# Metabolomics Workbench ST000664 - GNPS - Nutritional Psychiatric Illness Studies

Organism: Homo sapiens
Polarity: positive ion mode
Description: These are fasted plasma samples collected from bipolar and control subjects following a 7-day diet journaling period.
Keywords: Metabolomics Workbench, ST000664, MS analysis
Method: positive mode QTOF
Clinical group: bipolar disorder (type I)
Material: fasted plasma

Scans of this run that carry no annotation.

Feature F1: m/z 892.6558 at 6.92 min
++++ over 50%: 834.5978
++ 4 to 15%: 184.0725

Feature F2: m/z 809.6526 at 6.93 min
++++ over 50%: 809.6440
+++ 15 to 50%: 184.0732
++ 4 to 15%: 786.5991
+ up to 4%: 625.5167, 626.5126, 749.5046, 750.5076, 791.6315

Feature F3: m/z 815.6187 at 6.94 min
++++ over 50%: 815.6118
+++ 15 to 50%: 184.0732, 810.5947
++ 4 to 15%: 186.0774, 786.5999
+ up to 4%: 185.0764, 187.0815, 506.3561, 524.3654, 544.3405, 786.5698, 797.6559, 811.5869, 812.9814

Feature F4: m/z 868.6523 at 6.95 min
++++ over 50%: 810.5992
++ 4 to 15%: 184.0737, 868.6506

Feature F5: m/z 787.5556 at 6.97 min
++++ over 50%: 184.0737
+++ 15 to 50%: 185.0762, 785.0742
++ 4 to 15%: 86.0984, 125.0006, 184.9638, 525.3743
+ up to 4%: 184.8507, 524.3695, 604.5369

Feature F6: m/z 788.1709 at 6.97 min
++++ over 50%: 184.0735
+++ 15 to 50%: 185.0766
++ 4 to 15%: 125.0005, 186.0782
+ up to 4%: 86.0978, 785.0757, 786.0591

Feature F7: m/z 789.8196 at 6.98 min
++++ over 50%: 184.0735
+++ 15 to 50%: 185.0766, 186.0783
++ 4 to 15%: 187.0810, 787.0702
+ up to 4%: 125.0002

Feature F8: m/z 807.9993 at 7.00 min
++++ over 50%: 184.0734, 786.5984, 787.6019
+++ 15 to 50%: 788.6001
++ 4 to 15%: 185.0767, 625.5156, 749.5081

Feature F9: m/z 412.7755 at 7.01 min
++++ over 50%: 319.1956
++ 4 to 15%: 125.0008, 163.0146, 293.0026, 320.1933, 321.2086, 323.2251, 337.2061, 412.7798
+ up to 4%: 86.0975, 136.9973, 221.0852, 318.1918, 341.2375

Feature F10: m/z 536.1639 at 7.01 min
++++ over 50%: 281.0515, 536.1662
+++ 15 to 50%: 326.9663, 415.0388, 503.1088, 519.1365
++ 4 to 15%: 147.0650, 149.0459, 221.0872, 299.0627, 341.0159
+ up to 4%: 73.0481, 223.0662, 265.0183

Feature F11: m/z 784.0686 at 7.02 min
++++ over 50%: 184.0738
++ 4 to 15%: 185.0770
+ up to 4%: 124.9999

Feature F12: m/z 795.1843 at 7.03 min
++++ over 50%: 786.5978
+++ 15 to 50%: 184.0733
++ 4 to 15%: 787.6019

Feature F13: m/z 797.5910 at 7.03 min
++++ over 50%: 184.0735, 786.5988
++ 4 to 15%: 185.0770, 625.5145, 749.5082, 787.6004, 788.6049, 789.6075
+ up to 4%: 603.5346, 790.6075, 795.0569

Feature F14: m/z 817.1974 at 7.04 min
++++ over 50%: 184.0753, 502.3173, 758.5688, 759.5807, 806.5823
+++ 15 to 50%: 526.3251, 759.5556, 786.6103, 787.6233, 788.6098, 808.5789, 810.5959, 812.5834, 812.6157

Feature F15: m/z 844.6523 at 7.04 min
++++ over 50%: 786.5963
++ 4 to 15%: 184.0734, 844.6499

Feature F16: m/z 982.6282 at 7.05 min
++++ over 50%: 788.6029
+++ 15 to 50%: 787.6003, 982.6294
++ 4 to 15%: 184.0733, 786.5971

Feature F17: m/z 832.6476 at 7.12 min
++++ over 50%: 774.5993
+++ 15 to 50%: 649.5135, 773.5068
++ 4 to 15%: 184.0737

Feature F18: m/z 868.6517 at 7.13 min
++++ over 50%: 810.5991
+++ 15 to 50%: 868.6502
++ 4 to 15%: 184.0739

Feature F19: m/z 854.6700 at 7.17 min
++++ over 50%: 796.6208
+++ 15 to 50%: 854.6646
++ 4 to 15%: 184.0733

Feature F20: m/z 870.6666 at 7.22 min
++++ over 50%: 812.6144
++ 4 to 15%: 184.0739, 870.6684

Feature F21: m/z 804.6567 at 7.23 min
++++ over 50%: 746.6043
+++ 15 to 50%: 184.0739, 804.6546
++ 4 to 15%: 253.0893

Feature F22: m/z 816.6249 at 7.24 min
++++ over 50%: 816.6169
+++ 15 to 50%: 758.5677
++ 4 to 15%: 184.0736, 757.5165, 812.6136
+ up to 4%: 185.0765, 186.0785, 633.5198, 814.6152

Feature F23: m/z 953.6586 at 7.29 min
++++ over 50%: 759.6365
+++ 15 to 50%: 953.6668
++ 4 to 15%: 184.0739

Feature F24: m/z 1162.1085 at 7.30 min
++++ over 50%: 610.5884
+++ 15 to 50%: 759.6239, 762.5815, 762.6224, 763.6060, 763.6339, 784.5709, 785.5809, 786.6003
++ 4 to 15%: 184.0718, 782.6073, 784.6013, 808.5768, 809.5907

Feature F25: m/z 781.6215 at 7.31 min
++++ over 50%: 781.6155
+++ 15 to 50%: 722.5408
++ 4 to 15%: 598.5515
+ up to 4%: 184.0748, 640.5673, 779.0848

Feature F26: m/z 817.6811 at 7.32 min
++++ over 50%: 759.6347
+++ 15 to 50%: 184.0735, 817.6791
++ 4 to 15%: 759.5619
+ up to 4%: 758.5140

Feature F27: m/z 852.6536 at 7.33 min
++++ over 50%: 794.6027
+++ 15 to 50%: 852.6539
++ 4 to 15%: 184.0737

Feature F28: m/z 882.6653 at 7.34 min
++++ over 50%: 824.6284
++ 4 to 15%: 184.0736, 823.6413

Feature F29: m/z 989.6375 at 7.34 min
++++ over 50%: 795.6063
+++ 15 to 50%: 989.6284
++ 4 to 15%: 184.0725, 794.6017, 797.6101, 972.7151
+ up to 4%: 630.5996, 794.6378, 954.6865, 954.7424

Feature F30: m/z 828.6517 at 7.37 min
++++ over 50%: 770.6049
+++ 15 to 50%: 184.0737
+ up to 4%: 385.2755, 444.3207

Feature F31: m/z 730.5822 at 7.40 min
++++ over 50%: 338.2751, 589.5508
+++ 15 to 50%: 337.2726, 339.2798, 392.2906, 393.2962, 394.2998
++ 4 to 15%: 308.2971, 461.2904, 587.5369, 588.5392, 712.5619
+ up to 4%: 307.3013, 340.2917

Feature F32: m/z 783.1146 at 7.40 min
++++ over 50%: 184.0727
++ 4 to 15%: 185.0774, 294.3187, 361.2708, 392.2956, 599.5361, 600.5707, 641.5382, 642.5509, 723.4816, 724.5431, 759.6191, 762.5700, 762.5936

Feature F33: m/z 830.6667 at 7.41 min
++++ over 50%: 772.6180
+++ 15 to 50%: 830.6720
++ 4 to 15%: 184.0740

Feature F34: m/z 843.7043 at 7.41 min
++++ over 50%: 785.6508
+++ 15 to 50%: 184.0737
++ 4 to 15%: 843.7009

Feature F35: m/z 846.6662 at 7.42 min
++++ over 50%: 788.6126
+++ 15 to 50%: 846.6589
++ 4 to 15%: 184.0738

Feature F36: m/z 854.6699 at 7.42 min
++++ over 50%: 796.6187
++ 4 to 15%: 184.0729, 854.6686

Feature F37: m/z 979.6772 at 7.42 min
++++ over 50%: 785.6500
+++ 15 to 50%: 979.6817
++ 4 to 15%: 184.0735

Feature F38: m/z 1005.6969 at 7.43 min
++++ over 50%: 811.6655
+++ 15 to 50%: 1005.6932
++ 4 to 15%: 184.0732, 811.5959

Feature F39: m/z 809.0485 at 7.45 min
++++ over 50%: 184.0740, 625.5709, 749.5674, 788.6149
+++ 15 to 50%: 624.5688, 789.6184
++ 4 to 15%: 625.5116, 626.5178, 626.5735, 748.5637, 750.5474, 751.5295, 762.5997, 790.6350

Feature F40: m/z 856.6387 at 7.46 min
++++ over 50%: 856.6411
+++ 15 to 50%: 184.0735, 798.6284
++ 4 to 15%: 797.6247

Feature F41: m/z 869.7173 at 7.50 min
++++ over 50%: 811.6630
+++ 15 to 50%: 184.0740, 869.7137

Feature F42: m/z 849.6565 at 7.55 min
++++ over 50%: 849.6539
+++ 15 to 50%: 791.6208
++ 4 to 15%: 184.0733
+ up to 4%: 185.0767, 790.6216, 846.9206

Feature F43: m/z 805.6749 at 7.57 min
++++ over 50%: 805.6740
+++ 15 to 50%: 184.0737
++ 4 to 15%: 747.6070
+ up to 4%: 185.0765, 746.4728, 746.6034, 773.6531, 774.6470, 788.6121, 789.6136, 795.6223, 796.6411, 799.6768, 800.6559

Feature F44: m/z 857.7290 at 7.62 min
++++ over 50%: 799.6567
+++ 15 to 50%: 184.0736
+ up to 4%: 798.6338

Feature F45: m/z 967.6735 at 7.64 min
++++ over 50%: 773.6490
+++ 15 to 50%: 967.6779
++ 4 to 15%: 184.0734

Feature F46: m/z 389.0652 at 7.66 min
++++ over 50%: 195.0367
+++ 15 to 50%: 116.9686, 371.0537
++ 4 to 15%: 389.0662
+ up to 4%: 134.9798

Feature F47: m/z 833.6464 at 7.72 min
++++ over 50%: 833.6429
+++ 15 to 50%: 774.5742, 775.6517
++ 4 to 15%: 184.0744, 650.5831
+ up to 4%: 171.1451, 185.0768, 186.0810, 650.5243, 773.5363, 774.4826, 775.7101

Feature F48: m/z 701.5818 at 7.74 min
++++ over 50%: 701.5750
+++ 15 to 50%: 59.0635
++ 4 to 15%: 184.0763

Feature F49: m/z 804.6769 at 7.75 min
++++ over 50%: 184.0724, 385.2715, 746.6005
+++ 15 to 50%: 420.3225, 663.5649, 787.6674, 799.6539
++ 4 to 15%: 185.0768, 621.4840, 642.6251, 745.4746, 750.5833, 762.5757, 773.6490

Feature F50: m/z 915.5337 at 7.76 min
++++ over 50%: 721.5024
+++ 15 to 50%: 253.0893
++ 4 to 15%: 59.0626, 195.0364, 857.4818, 915.5364
+ up to 4%: 857.6311

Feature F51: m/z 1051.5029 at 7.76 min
++++ over 50%: 195.0369, 857.4706
+++ 15 to 50%: 371.0499, 389.0560, 389.0718, 814.6774, 857.5219, 857.6686
++ 4 to 15%: 184.0704, 371.0733, 809.6356, 815.6947, 1051.5040

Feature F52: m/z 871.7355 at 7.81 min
++++ over 50%: 813.6815
+++ 15 to 50%: 184.0738
++ 4 to 15%: 871.7355

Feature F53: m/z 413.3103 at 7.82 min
++++ over 50%: 413.3125
+++ 15 to 50%: 232.9815, 264.2675, 293.0078, 404.3095
++ 4 to 15%: 162.9473, 184.0720, 222.0183
+ up to 4%: 86.0992, 118.9225, 148.8887, 240.0329, 250.9961, 311.0192

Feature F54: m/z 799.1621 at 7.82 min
++++ over 50%: 184.0737
+++ 15 to 50%: 787.6666, 788.6686
++ 4 to 15%: 626.5819, 750.5764, 751.5851, 799.1550
+ up to 4%: 411.0479, 627.5893, 788.6306, 789.6562, 797.0697

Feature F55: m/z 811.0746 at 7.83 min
++++ over 50%: 751.5782
+++ 15 to 50%: 184.0736, 626.5869, 627.5878, 750.5750
++ 4 to 15%: 628.5875, 752.5750, 787.6699, 808.6227
+ up to 4%: 605.5415, 627.5347, 652.5942, 752.5093, 752.5997

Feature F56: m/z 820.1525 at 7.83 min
++++ over 50%: 820.1489
++ 4 to 15%: 184.0733, 762.5998, 790.6141
+ up to 4%: 517.8431, 586.6000, 587.6005, 604.6108, 605.6008, 612.6091, 613.6016, 630.6105, 631.6173, 761.5966

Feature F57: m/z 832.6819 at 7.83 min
++++ over 50%: 774.6358
++ 4 to 15%: 184.0730, 670.6361
+ up to 4%: 652.6209, 803.1257

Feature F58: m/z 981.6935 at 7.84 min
++++ over 50%: 787.6681
+++ 15 to 50%: 981.6925
++ 4 to 15%: 184.0736

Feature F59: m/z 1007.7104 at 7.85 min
++++ over 50%: 813.6830
+++ 15 to 50%: 1007.7108
++ 4 to 15%: 184.0741

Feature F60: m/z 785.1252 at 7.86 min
++++ over 50%: 184.0739
++ 4 to 15%: 760.5862
+ up to 4%: 125.0008, 185.0756, 604.6114, 644.5930, 725.5082, 750.5630, 759.5747, 760.6303, 767.6322, 781.6014, 782.5563, 785.1293
